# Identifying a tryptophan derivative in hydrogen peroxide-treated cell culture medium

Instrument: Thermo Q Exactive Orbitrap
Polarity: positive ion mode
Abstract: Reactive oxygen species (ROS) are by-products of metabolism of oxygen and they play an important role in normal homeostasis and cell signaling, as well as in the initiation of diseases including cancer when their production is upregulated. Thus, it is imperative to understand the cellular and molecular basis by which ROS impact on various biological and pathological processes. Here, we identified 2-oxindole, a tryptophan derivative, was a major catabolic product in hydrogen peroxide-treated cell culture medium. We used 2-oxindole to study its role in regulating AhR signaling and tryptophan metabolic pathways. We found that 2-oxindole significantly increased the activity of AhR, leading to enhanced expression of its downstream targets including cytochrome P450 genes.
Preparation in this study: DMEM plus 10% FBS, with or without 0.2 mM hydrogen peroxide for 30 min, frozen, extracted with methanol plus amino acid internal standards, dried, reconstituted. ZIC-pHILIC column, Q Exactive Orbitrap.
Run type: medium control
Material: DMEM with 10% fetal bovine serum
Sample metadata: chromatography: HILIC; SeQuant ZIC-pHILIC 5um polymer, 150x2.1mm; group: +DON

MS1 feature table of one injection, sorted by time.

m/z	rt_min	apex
140.0105	11.41	1.5e5
294.5788	11.41	1.2e5
294.2052	11.41	1.1e5
473.1372	11.41	9.8e4
348.1528	11.41	9.6e4
120.1020	11.41	9.4e4
124.0868	11.41	9.0e4
194.0839	11.41	8.1e4
358.1115	11.41	7.8e4
628.3184	11.41	7.7e4
339.1416	11.41	7.7e4
145.9854	11.41	7.3e4
373.6155	11.41	6.9e4
115.4049	11.41	5.4e4
441.1751	11.41	5.2e4
159.1570	11.41	4.4e4
736.2998	11.41	3.7e4
550.2043	11.44	2.1e5
166.0263	11.44	2.0e5
307.5741	11.44	1.6e5
286.5896	11.44	1.5e5
308.5780	11.44	1.5e5
184.7666	11.44	1.4e5
386.1116	11.44	1.1e5
487.0713	11.44	9.6e4
345.1046	11.44	7.5e4
279.2524	11.44	6.5e4
327.5704	11.44	5.3e4
380.1901	11.44	4.2e4
336.5757	11.46	2.3e5
183.3828	11.46	1.7e5
183.8920	11.46	1.6e5
417.1417	11.46	1.6e5
265.0790	11.46	1.6e5
417.1114	11.46	9.8e4
183.8985	11.46	6.8e4
397.1022	11.46	6.6e4
390.1017	11.46	5.5e4
374.0888	11.46	5.4e4
376.1744	11.46	3.3e4
